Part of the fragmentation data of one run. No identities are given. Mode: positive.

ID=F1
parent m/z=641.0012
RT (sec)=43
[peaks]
m/z: 641.0009 Int.: 100;
m/z: 602.0162 Int.: 76;
m/z: 462.3639 Int.: 45;
m/z: 557.5639 Int.: 44;
m/z: 430.9521 Int.: 43;
m/z: 470.1853 Int.: 38;
m/z: 469.0013 Int.: 36;
m/z: 107.0344 Int.: 34;
m/z: 531.8963 Int.: 34;
m/z: 294.9350 Int.: 28;
m/z: 477.9766 Int.: 27;
m/z: 505.9353 Int.: 25;
m/z: 589.8182 Int.: 24;
m/z: 600.1398 Int.: 24;
m/z: 332.9342 Int.: 22;
m/z: 602.0706 Int.: 22;
m/z: 611.0495 Int.: 22;
m/z: 455.9828 Int.: 21;
m/z: 582.0219 Int.: 21;
m/z: 392.8003 Int.: 20;
m/z: 625.0247 Int.: 20;
m/z: 481.8933 Int.: 19;
m/z: 495.7355 Int.: 18;
m/z: 635.9807 Int.: 18

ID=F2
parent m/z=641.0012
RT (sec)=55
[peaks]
m/z: 521.9952 Int.: 100;
m/z: 602.0209 Int.: 76;
m/z: 641.0107 Int.: 71;
m/z: 428.2085 Int.: 63;
m/z: 603.0392 Int.: 63;
m/z: 125.9942 Int.: 58;
m/z: 538.0024 Int.: 58;
m/z: 358.8592 Int.: 54;
m/z: 622.0015 Int.: 54;
m/z: 338.9471 Int.: 46;
m/z: 356.0712 Int.: 44;
m/z: 313.9546 Int.: 41;
m/z: 270.0086 Int.: 34;
m/z: 561.9630 Int.: 34;
m/z: 638.0756 Int.: 34;
m/z: 465.9499 Int.: 32;
m/z: 618.8184 Int.: 32;
m/z: 602.1105 Int.: 31;
m/z: 455.9909 Int.: 29;
m/z: 393.9182 Int.: 27

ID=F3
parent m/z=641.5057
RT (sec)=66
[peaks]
m/z: 602.0190 Int.: 100;
m/z: 582.0124 Int.: 48;
m/z: 518.0159 Int.: 42;
m/z: 469.3577 Int.: 38;
m/z: 423.8947 Int.: 27;
m/z: 245.9396 Int.: 25;
m/z: 271.9311 Int.: 25;
m/z: 295.0041 Int.: 25;
m/z: 570.7263 Int.: 25;
m/z: 454.8294 Int.: 24;
m/z: 542.4743 Int.: 23;
m/z: 349.2140 Int.: 22;
m/z: 610.8427 Int.: 22;
m/z: 619.9910 Int.: 22;
m/z: 289.9948 Int.: 17;
m/z: 329.9635 Int.: 17;
m/z: 570.6625 Int.: 17

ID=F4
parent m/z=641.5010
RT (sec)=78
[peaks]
m/z: 602.0316 Int.: 100;
m/z: 641.4932 Int.: 69;
m/z: 487.3761 Int.: 59;
m/z: 306.9642 Int.: 55;
m/z: 199.1801 Int.: 47;
m/z: 578.0076 Int.: 41;
m/z: 83.0239 Int.: 38;
m/z: 521.9890 Int.: 36;
m/z: 538.0373 Int.: 33;
m/z: 565.7186 Int.: 33;
m/z: 597.9569 Int.: 30;
m/z: 372.8636 Int.: 26;
m/z: 530.7014 Int.: 26;
m/z: 559.0825 Int.: 26;
m/z: 244.9277 Int.: 25;
m/z: 386.8235 Int.: 25;
m/z: 435.9774 Int.: 25;
m/z: 586.3812 Int.: 25;
m/z: 396.2398 Int.: 24;
m/z: 639.0800 Int.: 24;
m/z: 539.9960 Int.: 23;
m/z: 373.9686 Int.: 21;
m/z: 389.9793 Int.: 21;
m/z: 614.8925 Int.: 21;
m/z: 266.9216 Int.: 20

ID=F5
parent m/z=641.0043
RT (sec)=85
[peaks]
m/z: 641.0057 Int.: 100;
m/z: 602.0151 Int.: 49;
m/z: 624.0729 Int.: 29;
m/z: 564.1611 Int.: 29;
m/z: 519.0051 Int.: 26;
m/z: 364.8883 Int.: 24;
m/z: 404.9122 Int.: 23;
m/z: 464.8234 Int.: 19;
m/z: 552.6797 Int.: 19;
m/z: 560.8860 Int.: 19;
m/z: 623.0345 Int.: 19;
m/z: 397.7669 Int.: 18;
m/z: 521.9887 Int.: 18;
m/z: 319.9876 Int.: 16;
m/z: 167.0203 Int.: 15;
m/z: 515.1511 Int.: 15;
m/z: 470.9875 Int.: 14;
m/z: 551.1819 Int.: 14

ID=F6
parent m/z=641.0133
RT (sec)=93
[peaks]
m/z: 641.0058 Int.: 100;
m/z: 582.0100 Int.: 20;
m/z: 602.0313 Int.: 20;
m/z: 468.8953 Int.: 16;
m/z: 591.7208 Int.: 12;
m/z: 186.9643 Int.: 12;
m/z: 370.8463 Int.: 12;
m/z: 261.0966 Int.: 11;
m/z: 304.6897 Int.: 11;
m/z: 565.7929 Int.: 10;
m/z: 372.1497 Int.: 10;
m/z: 540.0051 Int.: 10;
m/z: 600.3362 Int.: 9;
m/z: 556.8819 Int.: 9;
m/z: 557.9629 Int.: 9;
m/z: 637.9727 Int.: 8;
m/z: 584.0382 Int.: 8;
m/z: 522.0042 Int.: 8;
m/z: 391.3989 Int.: 7;
m/z: 499.9938 Int.: 7;
m/z: 526.7966 Int.: 7;
m/z: 519.9762 Int.: 6;
m/z: 603.0192 Int.: 6

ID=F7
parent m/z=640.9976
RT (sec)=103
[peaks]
m/z: 602.0410 Int.: 100;
m/z: 478.4337 Int.: 47;
m/z: 540.1459 Int.: 46;
m/z: 311.1946 Int.: 44;
m/z: 389.9778 Int.: 44;
m/z: 582.1725 Int.: 44;
m/z: 637.9744 Int.: 44;
m/z: 346.0155 Int.: 42;
m/z: 435.9845 Int.: 42;
m/z: 313.2073 Int.: 41;
m/z: 540.7529 Int.: 41;
m/z: 562.0065 Int.: 41;
m/z: 550.8184 Int.: 39;
m/z: 603.5738 Int.: 39;
m/z: 473.1512 Int.: 37;
m/z: 605.8221 Int.: 36;
m/z: 184.9658 Int.: 34;
m/z: 455.9930 Int.: 32;
m/z: 603.0356 Int.: 32;
m/z: 359.8367 Int.: 31;
m/z: 531.9476 Int.: 31;
m/z: 540.0059 Int.: 31;
m/z: 479.8990 Int.: 27

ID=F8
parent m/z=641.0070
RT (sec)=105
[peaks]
m/z: 641.0062 Int.: 100;
m/z: 602.0154 Int.: 47;
m/z: 425.9763 Int.: 17;
m/z: 597.9614 Int.: 17;
m/z: 354.8920 Int.: 17;
m/z: 469.9368 Int.: 16;
m/z: 539.0770 Int.: 16;
m/z: 430.7661 Int.: 15;
m/z: 500.0077 Int.: 15;
m/z: 583.0032 Int.: 13;
m/z: 393.4326 Int.: 13;
m/z: 438.0075 Int.: 13;
m/z: 555.7080 Int.: 13;
m/z: 622.0325 Int.: 12;
m/z: 603.0314 Int.: 12;
m/z: 598.7263 Int.: 11;
m/z: 318.9768 Int.: 11;
m/z: 471.9311 Int.: 11;
m/z: 481.8311 Int.: 11;
m/z: 586.2729 Int.: 11;
m/z: 206.9967 Int.: 10;
m/z: 482.8009 Int.: 10;
m/z: 543.9974 Int.: 10;
m/z: 550.7291 Int.: 10

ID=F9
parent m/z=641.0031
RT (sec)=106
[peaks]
m/z: 602.0050 Int.: 100;
m/z: 318.0086 Int.: 98;
m/z: 605.8773 Int.: 69;
m/z: 469.1061 Int.: 62;
m/z: 457.9825 Int.: 58;
m/z: 476.8339 Int.: 54;
m/z: 620.0250 Int.: 54;
m/z: 393.9723 Int.: 52;
m/z: 301.8244 Int.: 50;
m/z: 327.0010 Int.: 50;
m/z: 204.9713 Int.: 48;
m/z: 574.7900 Int.: 48;
m/z: 591.3802 Int.: 46;
m/z: 455.9924 Int.: 42;
m/z: 538.0087 Int.: 42;
m/z: 541.9919 Int.: 42;
m/z: 569.9111 Int.: 42;
m/z: 252.9343 Int.: 40;
m/z: 517.9832 Int.: 40;
m/z: 233.0760 Int.: 38;
m/z: 415.0766 Int.: 38;
m/z: 582.0093 Int.: 38;
m/z: 294.9883 Int.: 35;
m/z: 622.0263 Int.: 35;
m/z: 519.9774 Int.: 33;
m/z: 520.9993 Int.: 33;
m/z: 555.9396 Int.: 33

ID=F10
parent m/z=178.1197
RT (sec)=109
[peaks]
m/z: 178.1235 Int.: 100;
m/z: 119.0488 Int.: 35;
m/z: 84.9602 Int.: 12;
m/z: 91.0571 Int.: 11;
m/z: 114.9752 Int.: 6;
m/z: 131.0021 Int.: 5

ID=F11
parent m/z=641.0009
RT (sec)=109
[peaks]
m/z: 640.9974 Int.: 100;
m/z: 319.8190 Int.: 53;
m/z: 322.9310 Int.: 35;
m/z: 587.5436 Int.: 33;
m/z: 602.0111 Int.: 33;
m/z: 575.4854 Int.: 31;
m/z: 247.9346 Int.: 30;
m/z: 370.0115 Int.: 29;
m/z: 550.8083 Int.: 29;
m/z: 533.9742 Int.: 28;
m/z: 623.3513 Int.: 28;
m/z: 613.1927 Int.: 27;
m/z: 371.9637 Int.: 26;
m/z: 612.7618 Int.: 26;
m/z: 511.1087 Int.: 25;
m/z: 225.9963 Int.: 23;
m/z: 531.7966 Int.: 23;
m/z: 571.7266 Int.: 23;
m/z: 395.9731 Int.: 22;
m/z: 517.9932 Int.: 22;
m/z: 537.9372 Int.: 22;
m/z: 622.0491 Int.: 22;
m/z: 547.7642 Int.: 21;
m/z: 480.0697 Int.: 20;
m/z: 568.0712 Int.: 20;
m/z: 581.7295 Int.: 19;
m/z: 479.8643 Int.: 18

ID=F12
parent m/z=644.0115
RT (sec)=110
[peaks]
m/z: 644.0110 Int.: 100;
m/z: 641.5058 Int.: 21;
m/z: 641.0015 Int.: 18;
m/z: 602.0203 Int.: 14;
m/z: 603.0319 Int.: 8;
m/z: 144.0011 Int.: 7;
m/z: 531.9614 Int.: 7;
m/z: 374.8889 Int.: 7;
m/z: 477.9961 Int.: 7;
m/z: 582.0082 Int.: 6;
m/z: 335.0856 Int.: 6;
m/z: 554.7139 Int.: 5;
m/z: 463.9248 Int.: 5;
m/z: 416.3503 Int.: 5;
m/z: 168.0019 Int.: 5;
m/z: 333.2524 Int.: 5;
m/z: 604.6852 Int.: 5;
m/z: 638.9767 Int.: 5;
m/z: 455.9810 Int.: 5;
m/z: 248.9842 Int.: 4;
m/z: 457.5191 Int.: 4;
m/z: 538.0465 Int.: 4;
m/z: 266.9347 Int.: 4;
m/z: 579.1163 Int.: 4;
m/z: 605.7155 Int.: 4;
m/z: 617.9674 Int.: 4;
m/z: 403.8492 Int.: 3;
m/z: 523.3633 Int.: 3

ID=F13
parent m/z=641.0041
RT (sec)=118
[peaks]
m/z: 641.0059 Int.: 100;
m/z: 602.0259 Int.: 31;
m/z: 157.0634 Int.: 13;
m/z: 540.0012 Int.: 12;
m/z: 603.0215 Int.: 12;
m/z: 469.4175 Int.: 11;
m/z: 261.0833 Int.: 10;
m/z: 251.0811 Int.: 10;
m/z: 550.9128 Int.: 10;
m/z: 314.2210 Int.: 10;
m/z: 602.0929 Int.: 9;
m/z: 608.3282 Int.: 9;
m/z: 272.8321 Int.: 8;
m/z: 260.9833 Int.: 8;
m/z: 319.0966 Int.: 8;
m/z: 450.4004 Int.: 8;
m/z: 587.9750 Int.: 8;
m/z: 415.9774 Int.: 7;
m/z: 453.9235 Int.: 7;
m/z: 290.9278 Int.: 7;
m/z: 545.4722 Int.: 7;
m/z: 597.9638 Int.: 7;
m/z: 232.0036 Int.: 7;
m/z: 440.8465 Int.: 7;
m/z: 562.9608 Int.: 7;
m/z: 244.9204 Int.: 6;
m/z: 291.8221 Int.: 6;
m/z: 418.9582 Int.: 6

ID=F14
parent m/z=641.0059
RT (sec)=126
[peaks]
m/z: 641.0039 Int.: 100;
m/z: 624.6310 Int.: 59;
m/z: 566.4727 Int.: 49;
m/z: 602.0135 Int.: 47;
m/z: 204.9732 Int.: 43;
m/z: 551.8704 Int.: 43;
m/z: 420.6982 Int.: 41;
m/z: 214.9346 Int.: 40;
m/z: 266.8680 Int.: 36;
m/z: 289.9493 Int.: 35;
m/z: 340.1577 Int.: 33;
m/z: 422.7654 Int.: 33;
m/z: 604.6560 Int.: 32;
m/z: 408.0287 Int.: 31;
m/z: 516.9269 Int.: 31;
m/z: 350.9482 Int.: 29;
m/z: 540.9947 Int.: 29;
m/z: 562.0120 Int.: 29;
m/z: 591.2880 Int.: 29;
m/z: 340.2052 Int.: 28;
m/z: 450.3779 Int.: 28;
m/z: 430.8558 Int.: 27;
m/z: 274.9336 Int.: 25;
m/z: 481.7545 Int.: 24;
m/z: 518.0137 Int.: 24;
m/z: 598.2635 Int.: 24;
m/z: 611.9599 Int.: 24;
m/z: 227.9609 Int.: 23

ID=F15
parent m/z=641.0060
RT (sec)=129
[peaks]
m/z: 602.0136 Int.: 100;
m/z: 571.8622 Int.: 49;
m/z: 479.0718 Int.: 43;
m/z: 250.9008 Int.: 41;
m/z: 170.9942 Int.: 38;
m/z: 219.0523 Int.: 32;
m/z: 402.2411 Int.: 32;
m/z: 551.0106 Int.: 32;
m/z: 291.9320 Int.: 30;
m/z: 586.8625 Int.: 30;
m/z: 582.0096 Int.: 29;
m/z: 309.9542 Int.: 28;
m/z: 355.9544 Int.: 27;
m/z: 620.9437 Int.: 27;
m/z: 357.9744 Int.: 26;
m/z: 361.9233 Int.: 26;
m/z: 501.9941 Int.: 26;
m/z: 551.4297 Int.: 26;
m/z: 601.9460 Int.: 26;
m/z: 502.9210 Int.: 24;
m/z: 518.0093 Int.: 23;
m/z: 575.0075 Int.: 23;
m/z: 619.9395 Int.: 23;
m/z: 320.9105 Int.: 22;
m/z: 597.9651 Int.: 22;
m/z: 217.1049 Int.: 21;
m/z: 267.9428 Int.: 21;
m/z: 497.9775 Int.: 21

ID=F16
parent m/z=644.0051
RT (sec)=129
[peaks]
m/z: 644.0091 Int.: 100;
m/z: 641.0093 Int.: 18;
m/z: 602.0269 Int.: 17;
m/z: 555.0001 Int.: 7;
m/z: 267.9427 Int.: 6;
m/z: 86.0997 Int.: 6;
m/z: 209.9492 Int.: 6;
m/z: 242.0336 Int.: 5;
m/z: 637.9781 Int.: 5;
m/z: 641.4984 Int.: 5;
m/z: 238.9328 Int.: 5;
m/z: 558.0036 Int.: 5;
m/z: 641.9963 Int.: 5;
m/z: 473.9312 Int.: 5;
m/z: 534.8725 Int.: 5;
m/z: 549.0999 Int.: 5;
m/z: 224.9796 Int.: 5;
m/z: 428.0248 Int.: 5;
m/z: 562.0049 Int.: 4;
m/z: 229.9239 Int.: 4;
m/z: 582.0220 Int.: 4;
m/z: 601.9627 Int.: 4;
m/z: 439.9656 Int.: 4;
m/z: 527.9866 Int.: 4;
m/z: 571.0283 Int.: 4;
m/z: 597.9424 Int.: 4;
m/z: 263.8700 Int.: 4;
m/z: 542.9905 Int.: 4

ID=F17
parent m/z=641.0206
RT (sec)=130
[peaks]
m/z: 604.0221 Int.: 100;
m/z: 494.1788 Int.: 87;
m/z: 548.1024 Int.: 82;
m/z: 339.2269 Int.: 77;
m/z: 479.9950 Int.: 77;
m/z: 602.0239 Int.: 77;
m/z: 154.0881 Int.: 72;
m/z: 373.9565 Int.: 72;
m/z: 250.9372 Int.: 69;
m/z: 279.1362 Int.: 69;
m/z: 337.2070 Int.: 69;
m/z: 249.0672 Int.: 67;
m/z: 504.8815 Int.: 67;
m/z: 505.9262 Int.: 67;
m/z: 295.1335 Int.: 64;
m/z: 252.9299 Int.: 62;
m/z: 619.1305 Int.: 62;
m/z: 355.9582 Int.: 59;
m/z: 491.1357 Int.: 59;
m/z: 440.9639 Int.: 56;
m/z: 582.0347 Int.: 54;
m/z: 591.0676 Int.: 54;
m/z: 186.9631 Int.: 51;
m/z: 576.7306 Int.: 51;
m/z: 517.8247 Int.: 49;
m/z: 404.9985 Int.: 46;
m/z: 596.8558 Int.: 46;
m/z: 618.6631 Int.: 46

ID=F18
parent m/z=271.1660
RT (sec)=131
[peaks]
m/z: 271.1659 Int.: 100;
m/z: 264.9042 Int.: 14;
m/z: 156.0168 Int.: 12;
m/z: 209.9973 Int.: 11;
m/z: 247.8944 Int.: 8;
m/z: 151.1491 Int.: 7;
m/z: 253.0810 Int.: 7;
m/z: 179.0245 Int.: 7;
m/z: 98.0921 Int.: 6;
m/z: 160.9279 Int.: 6;
m/z: 187.9185 Int.: 6;
m/z: 198.0923 Int.: 5

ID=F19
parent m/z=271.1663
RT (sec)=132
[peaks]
m/z: 271.1671 Int.: 100;
m/z: 253.1638 Int.: 11;
m/z: 253.9684 Int.: 7;
m/z: 256.9276 Int.: 7;
m/z: 246.1006 Int.: 6;
m/z: 196.9445 Int.: 6;
m/z: 268.1057 Int.: 6;
m/z: 117.9544 Int.: 5

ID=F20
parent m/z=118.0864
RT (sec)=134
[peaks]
m/z: 118.0856 Int.: 100;
m/z: 108.9152 Int.: 12

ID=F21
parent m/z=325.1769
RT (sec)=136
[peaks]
m/z: 325.1780 Int.: 100;
m/z: 271.0010 Int.: 13;
m/z: 165.9729 Int.: 13;
m/z: 297.9832 Int.: 12;
m/z: 207.1027 Int.: 12;
m/z: 203.0632 Int.: 10;
m/z: 216.9482 Int.: 10;
m/z: 269.9576 Int.: 10;
m/z: 189.0444 Int.: 10;
m/z: 167.0273 Int.: 9;
m/z: 243.1055 Int.: 9;
m/z: 204.8945 Int.: 8;
m/z: 153.0415 Int.: 7;
m/z: 286.9505 Int.: 7;
m/z: 301.1866 Int.: 7;
m/z: 265.2589 Int.: 7;
m/z: 323.1624 Int.: 7;
m/z: 210.9449 Int.: 6;
m/z: 173.1260 Int.: 6;
m/z: 189.1073 Int.: 6;
m/z: 179.0070 Int.: 5

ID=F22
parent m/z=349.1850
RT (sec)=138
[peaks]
m/z: 349.1829 Int.: 100;
m/z: 315.1298 Int.: 13;
m/z: 300.9437 Int.: 13;
m/z: 84.9567 Int.: 10;
m/z: 300.1490 Int.: 10;
m/z: 260.9348 Int.: 9;
m/z: 277.0091 Int.: 9;
m/z: 202.0906 Int.: 8;
m/z: 254.9353 Int.: 8;
m/z: 230.9290 Int.: 8;
m/z: 168.0319 Int.: 7;
m/z: 300.9141 Int.: 7;
m/z: 182.0043 Int.: 7;
m/z: 314.9864 Int.: 7;
m/z: 208.0789 Int.: 6;
m/z: 209.2585 Int.: 6

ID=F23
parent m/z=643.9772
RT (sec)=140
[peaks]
m/z: 641.0129 Int.: 100;
m/z: 602.0225 Int.: 35;
m/z: 475.9902 Int.: 19;
m/z: 642.0017 Int.: 19;
m/z: 609.3085 Int.: 14;
m/z: 287.9436 Int.: 12;
m/z: 518.8272 Int.: 12;
m/z: 429.9272 Int.: 11;
m/z: 455.9825 Int.: 11;
m/z: 641.9238 Int.: 11;
m/z: 189.0187 Int.: 10;
m/z: 637.9992 Int.: 10;
m/z: 513.8854 Int.: 9;
m/z: 641.5022 Int.: 9;
m/z: 170.0081 Int.: 9;
m/z: 428.1136 Int.: 9;
m/z: 532.0428 Int.: 8;
m/z: 333.8955 Int.: 8;
m/z: 518.0094 Int.: 8;
m/z: 564.8762 Int.: 8;
m/z: 247.9308 Int.: 7;
m/z: 339.2126 Int.: 7;
m/z: 566.9672 Int.: 7;
m/z: 603.0239 Int.: 7;
m/z: 265.9496 Int.: 7;
m/z: 381.7597 Int.: 7;
m/z: 397.9606 Int.: 7;
m/z: 582.0151 Int.: 7

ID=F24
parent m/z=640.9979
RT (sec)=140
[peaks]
m/z: 641.0057 Int.: 100;
m/z: 185.9638 Int.: 48;
m/z: 602.0193 Int.: 36;
m/z: 477.9730 Int.: 33;
m/z: 219.0771 Int.: 30;
m/z: 349.0027 Int.: 30;
m/z: 453.1562 Int.: 30;
m/z: 520.7764 Int.: 29;
m/z: 524.6201 Int.: 29;
m/z: 542.0159 Int.: 29;
m/z: 567.9724 Int.: 29;
m/z: 517.9935 Int.: 28;
m/z: 179.0144 Int.: 28;
m/z: 495.1413 Int.: 26;
m/z: 499.9936 Int.: 24;
m/z: 247.0175 Int.: 23;
m/z: 535.9656 Int.: 21;
m/z: 274.0263 Int.: 20;
m/z: 479.0491 Int.: 20;
m/z: 512.8489 Int.: 20;
m/z: 637.9669 Int.: 20;
m/z: 358.9364 Int.: 19;
m/z: 397.7625 Int.: 19;
m/z: 413.9692 Int.: 19;
m/z: 563.0647 Int.: 18;
m/z: 638.9484 Int.: 18;
m/z: 309.9526 Int.: 17;
m/z: 340.0773 Int.: 17

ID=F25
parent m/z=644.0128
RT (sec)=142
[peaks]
m/z: 644.0121 Int.: 100;
m/z: 641.0038 Int.: 32;
m/z: 603.0152 Int.: 11;
m/z: 642.0347 Int.: 10;
m/z: 228.9085 Int.: 8;
m/z: 637.9604 Int.: 8;
m/z: 388.9617 Int.: 7;
m/z: 280.9765 Int.: 7;
m/z: 360.2981 Int.: 7;
m/z: 485.0345 Int.: 7;
m/z: 543.2299 Int.: 6;
m/z: 267.9816 Int.: 6;
m/z: 641.4967 Int.: 6;
m/z: 642.4928 Int.: 6;
m/z: 200.9307 Int.: 6;
m/z: 170.0881 Int.: 6;
m/z: 414.8232 Int.: 6;
m/z: 590.8328 Int.: 6;
m/z: 270.9792 Int.: 5;
m/z: 290.0009 Int.: 5;
m/z: 293.0171 Int.: 5;
m/z: 247.9397 Int.: 5;
m/z: 580.0307 Int.: 5;
m/z: 254.9291 Int.: 5;
m/z: 539.9072 Int.: 5;
m/z: 539.9880 Int.: 5;
m/z: 373.9504 Int.: 5;
m/z: 425.0820 Int.: 5

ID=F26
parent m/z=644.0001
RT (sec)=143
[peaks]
m/z: 644.0092 Int.: 100;
m/z: 640.9931 Int.: 35;
m/z: 602.0237 Int.: 22;
m/z: 582.0312 Int.: 9;
m/z: 331.9543 Int.: 9;
m/z: 499.9957 Int.: 8;
m/z: 448.1081 Int.: 7;
m/z: 270.9165 Int.: 7;
m/z: 359.2191 Int.: 5;
m/z: 641.5002 Int.: 5;
m/z: 388.0308 Int.: 5;
m/z: 602.9933 Int.: 5;
m/z: 467.9428 Int.: 5;
m/z: 553.9788 Int.: 5;
m/z: 596.3362 Int.: 5;
m/z: 256.8659 Int.: 5;
m/z: 266.9313 Int.: 5;
m/z: 517.9885 Int.: 5;
m/z: 581.6979 Int.: 5;
m/z: 635.8358 Int.: 5;
m/z: 230.9870 Int.: 5;
m/z: 414.8495 Int.: 5;
m/z: 597.9572 Int.: 5;
m/z: 599.4413 Int.: 5;
m/z: 165.9409 Int.: 4;
m/z: 328.8923 Int.: 4;
m/z: 449.1947 Int.: 4;
m/z: 469.0095 Int.: 4

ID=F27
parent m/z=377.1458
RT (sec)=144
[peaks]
m/z: 377.1418 Int.: 100;
m/z: 278.1004 Int.: 11;
m/z: 351.9950 Int.: 11;
m/z: 245.0246 Int.: 10;
m/z: 319.1395 Int.: 10;
m/z: 333.0573 Int.: 9;
m/z: 342.9359 Int.: 9;
m/z: 314.2045 Int.: 9;
m/z: 332.1027 Int.: 9;
m/z: 256.9839 Int.: 8;
m/z: 130.9969 Int.: 8;
m/z: 177.0177 Int.: 8;
m/z: 197.1192 Int.: 8;
m/z: 233.1353 Int.: 8;
m/z: 154.0120 Int.: 8;
m/z: 197.9798 Int.: 8;
m/z: 349.8740 Int.: 8;
m/z: 352.9882 Int.: 7;
m/z: 241.0456 Int.: 7;
m/z: 353.1804 Int.: 7;
m/z: 359.1367 Int.: 7;
m/z: 335.0171 Int.: 6;
m/z: 133.9754 Int.: 6;
m/z: 245.0659 Int.: 6;
m/z: 375.2083 Int.: 6;
m/z: 179.1758 Int.: 6;
m/z: 275.0486 Int.: 6;
m/z: 283.1045 Int.: 6

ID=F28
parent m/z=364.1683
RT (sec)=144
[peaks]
m/z: 364.1710 Int.: 100;
m/z: 305.1584 Int.: 88;
m/z: 340.0942 Int.: 21;
m/z: 362.2467 Int.: 16;
m/z: 362.4477 Int.: 16;
m/z: 265.0634 Int.: 13;
m/z: 339.2322 Int.: 13;
m/z: 129.0607 Int.: 12;
m/z: 344.8497 Int.: 11;
m/z: 291.9138 Int.: 10;
m/z: 232.1167 Int.: 9;
m/z: 290.0566 Int.: 9;
m/z: 207.0530 Int.: 9;
m/z: 350.1263 Int.: 9;
m/z: 197.0824 Int.: 8;
m/z: 240.9551 Int.: 8;
m/z: 285.0972 Int.: 8;
m/z: 344.1252 Int.: 7;
m/z: 298.8766 Int.: 7;
m/z: 333.8566 Int.: 6;
m/z: 337.2050 Int.: 6

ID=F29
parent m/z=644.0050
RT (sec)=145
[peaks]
m/z: 644.0098 Int.: 100;
m/z: 641.0035 Int.: 32;
m/z: 602.0209 Int.: 16;
m/z: 540.0035 Int.: 6;
m/z: 512.4898 Int.: 5;
m/z: 641.5188 Int.: 5;
m/z: 567.9415 Int.: 5;
m/z: 228.0963 Int.: 4;
m/z: 266.0505 Int.: 4;
m/z: 454.1314 Int.: 4;
m/z: 215.9206 Int.: 4;
m/z: 270.9453 Int.: 4;
m/z: 435.9779 Int.: 4;
m/z: 480.9879 Int.: 4;
m/z: 271.9998 Int.: 4;
m/z: 313.9165 Int.: 4;
m/z: 609.3598 Int.: 4;
m/z: 288.9373 Int.: 4;
m/z: 351.9603 Int.: 4;
m/z: 561.9902 Int.: 4;
m/z: 182.0592 Int.: 3;
m/z: 202.9937 Int.: 3;
m/z: 521.9984 Int.: 3;
m/z: 541.9971 Int.: 3;
m/z: 249.9486 Int.: 3;
m/z: 388.9693 Int.: 3;
m/z: 391.7764 Int.: 3;
m/z: 555.5496 Int.: 3

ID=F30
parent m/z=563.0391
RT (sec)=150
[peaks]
m/z: 293.0121 Int.: 100;
m/z: 294.0155 Int.: 13;
m/z: 295.0089 Int.: 12;
m/z: 156.0118 Int.: 6;
m/z: 313.1777 Int.: 5;
m/z: 296.0089 Int.: 4;
m/z: 272.0418 Int.: 4

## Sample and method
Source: Homo sapiens
Mass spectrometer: maXis impact HD
Method: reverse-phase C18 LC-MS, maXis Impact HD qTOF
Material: stool (fecal swab)
Extract: 90% ethanol-water
Dataset: American Gut Phase 1 - Metabolomics
Repository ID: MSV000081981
